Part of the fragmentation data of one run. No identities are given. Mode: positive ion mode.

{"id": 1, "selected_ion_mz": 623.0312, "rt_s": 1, "msms": [[125.995, 7], [127.988, 5], [227.962, 5], [245.934, 5], [267.945, 9], [269.937, 7], [288.937, 5], [289.938, 7], [291.936, 6], [311.007, 8], [331.954, 12], [349.965, 7], [351.962, 11], [393.969, 14], [395.968, 6], [413.980, 18], [415.972, 13], [416.967, 5], [455.987, 25], [456.982, 5], [475.992, 15], [477.988, 33], [478.983, 9], [538.011, 5], [540.004, 100], [541.008, 18], [558.021, 37], [623.032, 99]]}

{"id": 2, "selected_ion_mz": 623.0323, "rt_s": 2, "msms": [[204.975, 5], [272.977, 6], [274.929, 9], [290.923, 5], [291.939, 6], [329.958, 10], [331.954, 9], [332.957, 8], [333.951, 6], [351.959, 8], [353.949, 6], [371.960, 6], [391.977, 5], [393.970, 15], [396.952, 6], [413.980, 10], [415.968, 9], [416.952, 5], [455.987, 16], [456.993, 6], [475.992, 21], [477.990, 33], [520.018, 5], [540.006, 92], [540.114, 5], [541.001, 16], [558.015, 45], [623.033, 100]]}

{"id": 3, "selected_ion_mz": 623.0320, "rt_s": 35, "msms": [[136.060, 7], [248.980, 8], [268.990, 6], [269.937, 7], [274.935, 8], [287.947, 7], [289.940, 11], [290.929, 7], [331.952, 16], [351.956, 11], [352.942, 6], [391.973, 11], [393.972, 16], [395.965, 14], [413.973, 17], [415.973, 16], [455.993, 14], [456.987, 7], [457.978, 8], [475.993, 16], [476.056, 6], [477.987, 46], [478.990, 6], [493.999, 9], [540.005, 98], [542.007, 9], [558.019, 39], [623.033, 100]]}

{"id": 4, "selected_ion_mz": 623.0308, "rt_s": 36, "msms": [[125.995, 8], [206.970, 7], [287.944, 14], [289.942, 7], [290.924, 6], [292.925, 9], [311.002, 5], [311.945, 8], [331.960, 8], [351.958, 7], [373.963, 9], [393.968, 23], [395.974, 6], [413.974, 14], [415.972, 18], [455.987, 27], [456.981, 6], [457.985, 7], [475.989, 28], [477.990, 58], [478.984, 7], [540.006, 100], [541.011, 13], [542.008, 6], [558.017, 41], [559.022, 6], [621.026, 6], [623.030, 91]]}

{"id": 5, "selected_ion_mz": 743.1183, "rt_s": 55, "msms": [[66.032, 5], [105.071, 14], [122.047, 4], [122.098, 13], [123.100, 3], [143.047, 5], [203.987, 4], [570.868, 4], [618.844, 4], [622.029, 100], [622.109, 4], [623.031, 15], [624.037, 5]]}

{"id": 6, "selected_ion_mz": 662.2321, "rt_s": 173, "msms": [[79.883, 4], [159.028, 5], [162.981, 5], [187.012, 5], [263.132, 4], [272.120, 5], [300.124, 5], [317.009, 5], [323.208, 5], [336.070, 4], [339.882, 5], [361.041, 5], [365.065, 5], [385.086, 5], [388.135, 5], [414.255, 5], [447.149, 6], [456.665, 5], [466.140, 4], [467.081, 5], [561.481, 4], [572.591, 5], [631.243, 4], [640.252, 5], [655.281, 4], [660.240, 8], [660.371, 6], [662.235, 100]]}

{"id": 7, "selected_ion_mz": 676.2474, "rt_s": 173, "msms": [[86.058, 11], [122.023, 10], [138.049, 11], [229.122, 14], [232.080, 12], [273.137, 10], [296.995, 13], [297.087, 13], [350.090, 10], [386.113, 17], [416.191, 10], [443.253, 11], [448.925, 11], [457.158, 10], [459.120, 11], [471.684, 15], [472.017, 14], [487.991, 16], [492.780, 11], [528.212, 12], [543.136, 10], [550.154, 11], [574.862, 11], [579.165, 10], [585.078, 10], [602.169, 11], [674.259, 25], [676.243, 100]]}

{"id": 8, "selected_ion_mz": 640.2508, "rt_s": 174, "msms": [[100.040, 12], [118.027, 11], [120.989, 12], [158.998, 11], [211.052, 19], [230.032, 10], [276.770, 12], [291.056, 14], [312.079, 22], [327.068, 21], [330.088, 12], [338.086, 10], [341.099, 10], [355.081, 15], [355.141, 10], [357.058, 11], [363.115, 12], [372.152, 10], [408.204, 13], [426.136, 13], [471.190, 14], [523.202, 21], [554.170, 12], [577.212, 11], [622.223, 10], [623.230, 14], [638.262, 20], [640.249, 100]]}

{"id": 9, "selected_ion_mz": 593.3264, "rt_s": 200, "msms": [[87.053, 13], [136.075, 14], [172.994, 13], [173.133, 12], [216.126, 14], [228.969, 11], [237.968, 12], [246.113, 12], [274.229, 11], [293.186, 12], [293.239, 12], [297.804, 17], [314.152, 15], [337.106, 12], [345.176, 16], [350.165, 13], [362.934, 16], [365.141, 16], [377.146, 17], [384.045, 12], [463.954, 12], [476.172, 15], [493.317, 18], [549.339, 14], [571.264, 12], [575.305, 11], [590.321, 14], [593.326, 100]]}

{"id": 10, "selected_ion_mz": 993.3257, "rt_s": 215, "msms": [[111.046, 9], [135.043, 12], [171.069, 26], [205.070, 29], [239.076, 10], [259.251, 9], [261.097, 100], [263.099, 10], [295.076, 10], [349.113, 10], [367.132, 11], [369.114, 10], [372.119, 11], [409.133, 9], [411.125, 9], [577.940, 11], [578.485, 12], [618.854, 10], [642.758, 10], [643.958, 10], [664.924, 9], [716.920, 9], [805.122, 9], [833.330, 11], [879.592, 8], [925.320, 8], [947.742, 11], [959.941, 8]]}

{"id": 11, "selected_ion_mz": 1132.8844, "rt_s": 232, "msms": [[83.049, 11], [171.066, 100], [172.064, 22], [205.066, 13], [253.069, 10], [261.098, 63], [262.099, 11], [313.082, 9], [337.124, 10], [339.101, 8], [367.130, 20], [371.136, 9], [391.128, 10], [429.125, 9], [553.184, 8], [609.223, 10], [628.225, 11], [635.209, 8], [759.221, 15], [790.880, 10], [802.787, 9], [832.291, 9], [887.295, 11], [1006.718, 11], [1015.378, 9], [1034.271, 12], [1037.432, 12], [1091.359, 10]]}

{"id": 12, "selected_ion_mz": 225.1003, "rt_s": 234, "msms": [[90.900, 13], [92.058, 16], [97.989, 9], [107.060, 10], [118.053, 12], [125.039, 8], [125.894, 8], [128.049, 11], [130.040, 12], [130.997, 13], [131.040, 8], [133.013, 10], [152.053, 10], [152.951, 8], [153.049, 13], [154.049, 8], [165.065, 6], [170.060, 14], [171.057, 9], [172.070, 14], [179.061, 100], [180.059, 26], [180.988, 6], [192.888, 8], [207.053, 20], [209.063, 11], [214.874, 5]]}

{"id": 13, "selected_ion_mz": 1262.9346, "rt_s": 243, "msms": [[171.065, 28], [172.067, 15], [173.073, 8], [205.073, 9], [205.096, 11], [261.097, 100], [262.094, 15], [315.101, 10], [368.137, 8], [371.137, 14], [423.163, 8], [424.149, 8], [429.135, 8], [465.156, 11], [553.176, 8], [585.223, 8], [627.197, 16], [645.225, 11], [669.242, 10], [689.202, 9], [831.302, 9], [887.294, 10], [912.323, 10], [1019.311, 9], [1091.368, 9], [1142.453, 9], [1197.359, 8], [1260.743, 11]]}

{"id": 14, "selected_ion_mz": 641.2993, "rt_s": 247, "msms": [[187.074, 57], [187.113, 73], [189.127, 67], [208.162, 59], [244.128, 63], [296.807, 52], [312.039, 71], [314.174, 50], [322.123, 61], [324.185, 57], [345.945, 73], [351.189, 55], [356.232, 60], [380.920, 62], [425.288, 64], [431.844, 58], [445.239, 67], [455.295, 55], [456.182, 52], [478.996, 59], [481.968, 54], [486.688, 60], [494.972, 50], [512.307, 57], [526.952, 100], [532.933, 61], [534.054, 82], [597.598, 79]]}

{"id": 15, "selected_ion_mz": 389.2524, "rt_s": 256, "msms": [[84.078, 9], [87.044, 9], [105.024, 9], [123.117, 11], [139.085, 7], [145.048, 11], [149.023, 8], [150.022, 8], [154.926, 9], [175.116, 10], [202.105, 20], [202.132, 9], [246.169, 7], [251.901, 7], [260.931, 11], [273.154, 8], [276.185, 8], [283.216, 8], [284.183, 9], [284.287, 8], [284.686, 9], [293.691, 12], [295.145, 9], [313.159, 10], [350.150, 8], [375.758, 7], [387.231, 8], [389.249, 100]]}

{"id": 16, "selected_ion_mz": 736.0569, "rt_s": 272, "msms": [[110.068, 11], [115.041, 17], [120.989, 10], [184.076, 11], [185.076, 9], [217.077, 10], [284.126, 11], [287.083, 16], [328.209, 10], [329.200, 11], [334.934, 9], [360.189, 10], [420.782, 9], [429.891, 11], [486.087, 12], [510.872, 9], [514.892, 11], [521.971, 9], [534.953, 9], [569.887, 11], [571.150, 10], [578.810, 10], [597.952, 11], [619.927, 9], [644.010, 100], [645.002, 13], [672.830, 11], [708.153, 12]]}

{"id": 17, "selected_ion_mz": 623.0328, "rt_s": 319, "msms": [[248.984, 6], [267.946, 9], [268.931, 7], [269.935, 6], [329.952, 10], [351.958, 14], [352.948, 12], [353.952, 8], [391.980, 7], [393.969, 20], [396.971, 6], [413.970, 19], [414.960, 6], [415.972, 11], [455.986, 22], [456.994, 7], [457.987, 9], [475.989, 21], [477.004, 6], [477.989, 36], [478.041, 12], [478.996, 7], [493.992, 6], [540.004, 90], [541.015, 11], [558.015, 26], [559.025, 9], [623.032, 100]]}

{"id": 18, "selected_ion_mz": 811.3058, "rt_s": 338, "msms": [[126.090, 8], [147.064, 7], [207.116, 6], [226.996, 7], [228.995, 6], [259.987, 7], [285.193, 7], [321.014, 7], [333.687, 8], [340.905, 6], [409.159, 24], [410.158, 24], [420.794, 6], [421.226, 6], [425.135, 100], [426.141, 23], [427.089, 6], [427.137, 14], [427.249, 9], [428.154, 6], [507.776, 6], [544.141, 8], [610.082, 8], [712.190, 6], [712.922, 6], [749.057, 6], [763.269, 6], [779.095, 8]]}

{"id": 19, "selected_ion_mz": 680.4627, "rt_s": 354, "msms": [[80.952, 32], [102.090, 27], [133.968, 21], [136.075, 17], [142.983, 17], [164.928, 23], [184.071, 25], [201.082, 17], [211.092, 25], [216.118, 17], [247.025, 20], [267.129, 18], [364.807, 17], [411.391, 17], [453.188, 22], [472.258, 28], [473.231, 17], [481.273, 23], [487.253, 18], [496.888, 17], [511.281, 18], [515.046, 28], [568.332, 19], [580.064, 19], [595.049, 17], [614.983, 17], [622.037, 22], [680.463, 100]]}

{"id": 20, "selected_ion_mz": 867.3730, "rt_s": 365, "msms": [[80.893, 2], [137.060, 2], [137.134, 2], [319.224, 2], [338.995, 3], [364.290, 2], [410.021, 2], [437.193, 11], [438.205, 5], [448.234, 3], [452.131, 2], [453.166, 100], [453.264, 3], [454.168, 27], [455.173, 15], [455.268, 3], [455.340, 3], [456.167, 5], [457.068, 2], [485.977, 2], [573.190, 3], [603.533, 3], [605.558, 4], [606.542, 2], [621.016, 2], [750.641, 2], [812.991, 2], [865.264, 3]]}

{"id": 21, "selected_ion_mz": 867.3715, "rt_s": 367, "msms": [[437.193, 6], [437.249, 2], [438.196, 3], [453.167, 100], [454.169, 36], [454.228, 3], [455.166, 17], [456.171, 2], [605.551, 3]]}

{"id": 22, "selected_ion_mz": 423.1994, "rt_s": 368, "msms": [[102.090, 15], [109.054, 10], [122.028, 11], [156.091, 13], [170.961, 11], [187.023, 13], [193.123, 13], [202.103, 24], [229.956, 17], [231.133, 12], [251.951, 12], [256.901, 9], [275.129, 10], [278.127, 8], [285.237, 25], [305.910, 8], [306.992, 14], [308.994, 8], [312.969, 6], [324.704, 11], [337.110, 11], [343.004, 7], [366.141, 14], [369.152, 10], [373.961, 10], [385.473, 5], [423.199, 100]]}

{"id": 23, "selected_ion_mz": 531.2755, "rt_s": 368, "msms": [[99.048, 7], [102.087, 8], [118.085, 6], [119.088, 14], [127.061, 8], [130.068, 9], [135.045, 5], [135.080, 7], [136.091, 6], [144.061, 8], [168.041, 6], [193.023, 6], [211.979, 8], [218.139, 9], [239.005, 5], [262.185, 5], [274.144, 5], [320.142, 6], [331.219, 7], [337.924, 7], [393.081, 6], [427.817, 5], [437.192, 100], [437.244, 11], [438.198, 52], [439.170, 8], [475.145, 8], [478.248, 8]]}

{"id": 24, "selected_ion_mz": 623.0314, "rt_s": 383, "msms": [[125.991, 7], [204.971, 7], [225.932, 6], [248.981, 13], [269.937, 14], [287.947, 9], [288.925, 6], [289.939, 11], [311.936, 15], [331.954, 12], [351.961, 11], [354.945, 7], [393.971, 14], [395.964, 9], [413.979, 14], [415.972, 14], [455.991, 23], [457.981, 8], [475.989, 19], [476.998, 6], [477.990, 24], [478.991, 12], [540.005, 100], [541.013, 10], [558.014, 44], [559.016, 7], [620.507, 6], [623.032, 82]]}

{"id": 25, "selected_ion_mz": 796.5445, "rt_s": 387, "msms": [[131.021, 19], [214.254, 16], [259.056, 18], [290.196, 21], [338.289, 18], [342.315, 20], [374.033, 20], [380.241, 22], [398.991, 32], [399.285, 27], [400.196, 17], [408.979, 21], [437.180, 17], [510.971, 21], [554.644, 16], [560.949, 18], [565.445, 21], [574.175, 18], [597.140, 17], [625.159, 17], [627.208, 18], [655.555, 25], [681.100, 25], [704.350, 20], [740.070, 23], [790.199, 16], [794.451, 21], [796.536, 100]]}

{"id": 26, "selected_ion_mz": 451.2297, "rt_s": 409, "msms": [[97.064, 9], [102.056, 10], [160.032, 4], [168.031, 9], [195.142, 13], [224.095, 9], [253.104, 8], [258.739, 4], [260.071, 7], [282.273, 4], [296.280, 5], [313.279, 15], [323.237, 7], [331.111, 4], [339.102, 7], [346.166, 7], [349.228, 11], [355.313, 9], [357.290, 5], [364.663, 3], [383.185, 8], [402.214, 4], [403.335, 4], [434.060, 5], [436.241, 8], [449.270, 5], [451.229, 100]]}

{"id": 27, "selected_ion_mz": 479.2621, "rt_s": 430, "msms": [[111.044, 8], [124.939, 8], [164.925, 6], [166.117, 9], [177.057, 6], [206.188, 8], [216.118, 7], [242.296, 4], [258.049, 9], [263.048, 5], [263.106, 6], [272.839, 5], [291.186, 7], [291.237, 5], [309.194, 6], [318.150, 4], [319.232, 7], [337.197, 8], [344.279, 7], [376.259, 5], [387.250, 5], [391.015, 6], [397.258, 8], [405.162, 12], [420.289, 6], [421.312, 5], [476.229, 5], [479.261, 100]]}

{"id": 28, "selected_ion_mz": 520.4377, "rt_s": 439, "msms": [[58.928, 12], [94.018, 11], [123.118, 11], [125.001, 22], [135.846, 13], [140.074, 11], [146.075, 18], [149.021, 12], [157.059, 15], [184.072, 85], [213.159, 11], [242.283, 100], [243.289, 24], [244.939, 17], [250.159, 12], [253.038, 11], [253.101, 11], [254.279, 11], [254.990, 12], [291.210, 17], [337.026, 14], [341.379, 11], [354.273, 12], [440.462, 14], [466.240, 14], [477.223, 13], [491.009, 12], [503.362, 13]]}

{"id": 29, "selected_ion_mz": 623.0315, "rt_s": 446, "msms": [[184.073, 7], [204.977, 7], [206.970, 8], [275.079, 8], [289.941, 8], [290.927, 8], [329.955, 9], [331.956, 13], [336.941, 7], [351.963, 9], [352.948, 9], [354.938, 7], [391.966, 7], [393.974, 24], [413.975, 11], [414.972, 9], [415.970, 18], [435.979, 7], [455.988, 9], [457.983, 11], [475.994, 28], [477.989, 25], [540.007, 100], [541.003, 7], [542.013, 7], [558.013, 28], [559.018, 9], [623.031, 87]]}

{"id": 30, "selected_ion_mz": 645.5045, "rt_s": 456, "msms": [[84.083, 8], [129.108, 7], [165.094, 7], [167.084, 6], [181.162, 5], [217.162, 7], [221.830, 5], [256.264, 9], [262.855, 5], [264.271, 5], [313.107, 6], [323.255, 7], [340.054, 6], [341.203, 5], [342.217, 6], [343.096, 6], [343.218, 12], [345.032, 6], [345.147, 7], [345.238, 100], [346.242, 26], [347.239, 7], [348.196, 7], [350.292, 7], [355.191, 6], [363.677, 6], [487.008, 6], [643.509, 7]]}

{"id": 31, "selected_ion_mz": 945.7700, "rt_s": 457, "msms": [[128.966, 7], [323.256, 15], [331.180, 7], [340.223, 7], [341.203, 7], [345.238, 100], [345.289, 8], [346.239, 22], [347.232, 8], [348.118, 8], [389.182, 11], [542.336, 7], [587.861, 7], [641.488, 7], [643.211, 8], [643.473, 8], [644.010, 19], [645.492, 10], [646.543, 7], [650.270, 8], [666.036, 7], [679.892, 9], [686.392, 7], [731.427, 8], [733.402, 8], [757.706, 9], [903.542, 7], [943.967, 7]]}

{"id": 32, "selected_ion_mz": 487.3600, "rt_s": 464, "msms": [[127.036, 11], [155.010, 10], [160.058, 14], [172.947, 14], [181.952, 7], [184.071, 11], [223.135, 8], [229.098, 13], [236.988, 19], [272.182, 12], [308.289, 8], [311.217, 12], [321.235, 13], [323.097, 10], [329.297, 11], [331.183, 12], [336.993, 9], [339.266, 9], [348.322, 8], [357.170, 9], [371.156, 14], [381.300, 9], [427.356, 8], [431.079, 9], [468.362, 8], [472.652, 7], [484.349, 8], [487.360, 100]]}

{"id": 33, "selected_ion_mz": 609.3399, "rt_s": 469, "msms": [[102.004, 7], [104.109, 8], [109.102, 6], [167.187, 10], [173.117, 8], [184.075, 9], [239.236, 7], [255.192, 10], [269.203, 7], [279.126, 6], [309.133, 6], [310.225, 7], [314.124, 9], [315.153, 9], [321.237, 6], [341.306, 11], [343.217, 6], [349.179, 8], [351.199, 7], [352.150, 8], [374.810, 6], [380.408, 7], [457.158, 8], [467.370, 14], [491.475, 7], [567.630, 6], [607.287, 6], [609.338, 100]]}

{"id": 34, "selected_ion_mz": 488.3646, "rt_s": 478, "msms": [[97.027, 52], [124.939, 28], [203.162, 21], [204.072, 26], [205.010, 19], [205.195, 28], [215.061, 25], [234.123, 22], [242.178, 23], [248.054, 42], [252.962, 38], [254.938, 31], [306.908, 22], [319.310, 27], [331.208, 19], [331.262, 29], [333.197, 31], [395.169, 25], [404.405, 19], [413.167, 32], [417.258, 31], [440.303, 20], [454.234, 32], [465.286, 21], [467.239, 35], [475.231, 25], [485.373, 22], [488.362, 100]]}

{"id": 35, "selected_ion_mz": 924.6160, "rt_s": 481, "msms": [[112.058, 4], [162.073, 5], [203.029, 4], [249.113, 4], [277.246, 5], [305.242, 5], [337.268, 8], [340.322, 5], [353.303, 5], [366.879, 4], [393.227, 4], [482.386, 4], [505.178, 5], [569.250, 11], [570.238, 10], [591.529, 15], [592.533, 6], [593.566, 4], [635.395, 4], [784.549, 6], [808.611, 5], [810.630, 5], [817.357, 4], [849.260, 4], [921.922, 4], [922.009, 100], [922.164, 4], [923.010, 51]]}

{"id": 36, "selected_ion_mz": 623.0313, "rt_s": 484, "msms": [[123.994, 10], [125.014, 7], [185.953, 10], [274.935, 7], [289.944, 13], [290.004, 7], [311.943, 7], [331.956, 10], [351.961, 12], [353.960, 11], [373.963, 7], [393.970, 22], [396.977, 9], [413.975, 20], [415.978, 11], [416.049, 7], [455.992, 16], [475.995, 33], [477.012, 8], [477.990, 32], [478.996, 9], [481.396, 7], [494.011, 10], [540.006, 71], [541.007, 13], [558.017, 25], [621.522, 7], [623.031, 100]]}

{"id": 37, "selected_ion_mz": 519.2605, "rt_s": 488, "msms": [[206.042, 9], [224.205, 13], [239.233, 9], [244.954, 7], [249.100, 11], [252.049, 8], [307.110, 23], [308.114, 10], [313.275, 9], [349.220, 10], [352.254, 7], [363.166, 23], [364.170, 21], [367.328, 10], [371.305, 5], [385.265, 11], [395.773, 8], [396.295, 10], [419.229, 19], [420.231, 8], [459.341, 5], [463.842, 6], [478.339, 5], [513.914, 8], [517.276, 6], [517.340, 5], [519.260, 100]]}

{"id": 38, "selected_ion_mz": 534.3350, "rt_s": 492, "msms": [[110.901, 6], [135.117, 7], [167.087, 6], [184.071, 6], [199.125, 8], [229.200, 6], [251.044, 24], [252.043, 8], [264.271, 6], [307.030, 7], [307.108, 62], [308.117, 12], [309.122, 7], [363.127, 6], [363.171, 100], [363.248, 7], [364.175, 34], [375.215, 6], [395.352, 12], [419.232, 13], [420.234, 10], [441.211, 20], [442.224, 7], [442.408, 6], [475.291, 10], [488.228, 6], [497.276, 43], [498.271, 7]]}

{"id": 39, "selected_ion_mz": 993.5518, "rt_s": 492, "msms": [[130.102, 3], [184.074, 3], [186.089, 3], [217.124, 3], [233.114, 4], [413.822, 3], [477.340, 2], [497.247, 3], [497.277, 4], [513.270, 2], [514.247, 3], [515.384, 3], [516.242, 3], [519.128, 2], [519.260, 100], [519.350, 4], [519.576, 2], [520.261, 45], [520.330, 5], [521.263, 10], [521.364, 2], [523.310, 2], [561.006, 2], [573.490, 3], [643.221, 2], [778.580, 3], [862.630, 3], [989.718, 3]]}

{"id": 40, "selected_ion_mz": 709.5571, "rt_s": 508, "msms": [[120.969, 8], [164.005, 15], [168.132, 7], [169.126, 6], [184.074, 11], [255.202, 8], [270.133, 8], [293.201, 6], [340.307, 8], [351.246, 8], [353.225, 10], [353.267, 68], [353.314, 6], [354.268, 20], [354.322, 7], [355.178, 7], [355.280, 9], [377.317, 7], [379.098, 6], [379.280, 100], [380.290, 21], [381.294, 11], [385.188, 7], [426.363, 7], [450.299, 7], [465.353, 7], [562.339, 7], [569.443, 9]]}

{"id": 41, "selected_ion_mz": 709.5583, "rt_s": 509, "msms": [[145.101, 19], [150.993, 15], [162.094, 18], [164.009, 32], [165.007, 14], [176.125, 14], [184.072, 35], [185.084, 15], [198.869, 13], [226.123, 15], [232.123, 14], [239.125, 14], [256.188, 16], [273.180, 17], [330.113, 13], [337.270, 17], [349.206, 15], [353.265, 100], [354.269, 27], [378.298, 15], [379.281, 47], [395.311, 15], [405.298, 15], [406.227, 15], [547.467, 17], [565.488, 15], [665.451, 16], [707.392, 14]]}

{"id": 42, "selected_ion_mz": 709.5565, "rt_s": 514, "msms": [[164.007, 16], [178.127, 10], [184.073, 35], [185.075, 12], [231.118, 10], [299.336, 10], [304.094, 9], [337.256, 10], [340.315, 8], [349.232, 9], [349.263, 9], [350.272, 8], [353.265, 27], [365.264, 38], [366.280, 14], [366.453, 9], [368.360, 14], [376.271, 9], [379.280, 100], [380.284, 34], [381.287, 9], [426.670, 8], [532.272, 8], [565.515, 8], [569.448, 17], [570.451, 8], [575.348, 8], [621.428, 8]]}

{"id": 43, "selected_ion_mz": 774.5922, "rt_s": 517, "msms": [[87.044, 7], [118.975, 6], [120.090, 6], [123.115, 6], [124.127, 7], [146.980, 11], [153.093, 7], [184.074, 100], [184.103, 8], [185.078, 17], [195.007, 7], [196.004, 7], [299.257, 6], [318.288, 6], [325.273, 6], [340.287, 8], [379.284, 8], [398.364, 6], [417.250, 6], [420.309, 6], [497.238, 6], [574.555, 7], [597.495, 6], [620.570, 7], [631.547, 6], [633.582, 9], [638.551, 7], [693.984, 6]]}

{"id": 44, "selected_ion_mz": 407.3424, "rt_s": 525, "msms": [[93.074, 13], [124.114, 12], [124.994, 12], [133.971, 8], [139.069, 10], [149.030, 10], [151.066, 9], [152.067, 8], [182.085, 10], [182.093, 10], [183.085, 9], [184.074, 19], [185.233, 7], [189.926, 9], [191.068, 12], [193.068, 7], [195.092, 7], [206.082, 9], [251.157, 11], [256.044, 11], [264.270, 36], [274.088, 8], [322.304, 7], [360.341, 7], [369.152, 6], [389.464, 8], [392.376, 9], [407.342, 100]]}

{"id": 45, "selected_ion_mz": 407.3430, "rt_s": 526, "msms": [[95.078, 10], [108.091, 5], [109.104, 6], [123.115, 6], [124.998, 5], [145.075, 5], [166.063, 6], [182.082, 11], [183.088, 4], [184.075, 9], [195.095, 7], [196.098, 14], [196.171, 7], [203.947, 5], [208.099, 4], [218.782, 4], [221.188, 3], [264.272, 10], [265.274, 9], [289.273, 5], [307.285, 5], [313.195, 4], [339.146, 4], [339.248, 7], [342.007, 4], [360.337, 4], [405.322, 6], [407.341, 100]]}

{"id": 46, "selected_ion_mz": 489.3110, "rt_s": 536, "msms": [[65.000, 10], [80.947, 9], [81.070, 10], [136.073, 10], [155.010, 9], [167.141, 8], [200.074, 8], [201.130, 10], [205.064, 10], [209.135, 8], [213.150, 9], [236.199, 8], [250.993, 7], [265.203, 7], [268.300, 8], [301.172, 7], [311.291, 9], [319.221, 8], [326.296, 9], [354.201, 8], [374.268, 7], [390.025, 9], [431.352, 11], [446.300, 7], [471.378, 8], [473.331, 8], [477.917, 8], [489.312, 100]]}

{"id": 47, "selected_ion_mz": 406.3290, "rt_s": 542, "msms": [[93.074, 92], [125.001, 78], [125.095, 51], [133.105, 40], [146.097, 71], [146.980, 53], [148.119, 52], [163.019, 88], [173.130, 58], [179.995, 73], [182.085, 81], [184.074, 82], [185.070, 53], [208.130, 75], [209.020, 59], [239.030, 74], [253.177, 62], [276.198, 56], [337.241, 37], [348.319, 85], [348.682, 100], [351.244, 42], [354.242, 70], [360.190, 51], [360.316, 70], [365.255, 59], [389.146, 42], [404.318, 63]]}

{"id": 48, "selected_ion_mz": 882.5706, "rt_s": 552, "msms": [[99.078, 9], [123.119, 11], [144.066, 9], [162.077, 35], [162.907, 9], [163.080, 13], [184.075, 30], [193.081, 10], [217.036, 13], [228.896, 9], [267.269, 9], [283.021, 12], [284.016, 14], [305.981, 28], [312.267, 12], [341.300, 11], [373.296, 9], [381.296, 10], [473.396, 9], [549.489, 100], [550.493, 27], [551.494, 20], [563.122, 9], [577.509, 13], [584.199, 9], [603.527, 17], [606.568, 9], [728.355, 9]]}

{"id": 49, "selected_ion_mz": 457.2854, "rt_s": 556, "msms": [[95.085, 11], [121.107, 13], [168.983, 12], [170.114, 11], [171.028, 13], [187.150, 11], [195.053, 12], [199.091, 11], [200.195, 11], [227.194, 9], [247.194, 10], [252.055, 9], [256.264, 9], [259.065, 10], [283.253, 8], [289.099, 36], [290.100, 8], [324.227, 9], [344.128, 8], [345.102, 9], [345.161, 54], [346.171, 10], [347.167, 12], [401.224, 100], [402.233, 17], [407.012, 10], [433.307, 8], [454.353, 9]]}

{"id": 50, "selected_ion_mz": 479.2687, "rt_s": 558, "msms": [[95.085, 10], [99.027, 12], [99.080, 10], [126.884, 8], [129.058, 11], [155.070, 11], [172.070, 7], [187.085, 11], [195.098, 9], [199.057, 10], [201.166, 6], [213.937, 9], [219.215, 8], [223.019, 7], [235.204, 9], [258.129, 12], [300.055, 9], [319.051, 8], [322.319, 10], [330.269, 8], [360.367, 9], [407.730, 7], [419.311, 10], [430.271, 7], [441.300, 9], [460.283, 8], [460.369, 7], [479.268, 100]]}

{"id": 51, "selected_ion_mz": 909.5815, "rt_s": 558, "msms": [[162.076, 44], [163.077, 17], [261.124, 8], [283.018, 10], [305.979, 19], [311.256, 20], [331.987, 9], [339.292, 14], [341.298, 9], [367.237, 11], [491.352, 9], [506.076, 9], [553.278, 9], [573.238, 8], [573.747, 11], [575.501, 100], [576.505, 23], [577.505, 11], [589.495, 8], [653.593, 9], [658.363, 9], [743.492, 8], [783.614, 9], [794.586, 9], [863.466, 8], [890.527, 10], [906.513, 9], [907.551, 14]]}

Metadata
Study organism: Homo sapiens
Instrument: maXis
Preparation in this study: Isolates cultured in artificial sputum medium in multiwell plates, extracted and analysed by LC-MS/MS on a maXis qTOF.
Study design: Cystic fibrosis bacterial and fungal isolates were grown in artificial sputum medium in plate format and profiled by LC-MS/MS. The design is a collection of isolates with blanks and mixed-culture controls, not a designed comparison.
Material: culture
Medium: artificial sputum medium
Dataset: CF Strains ASM Media
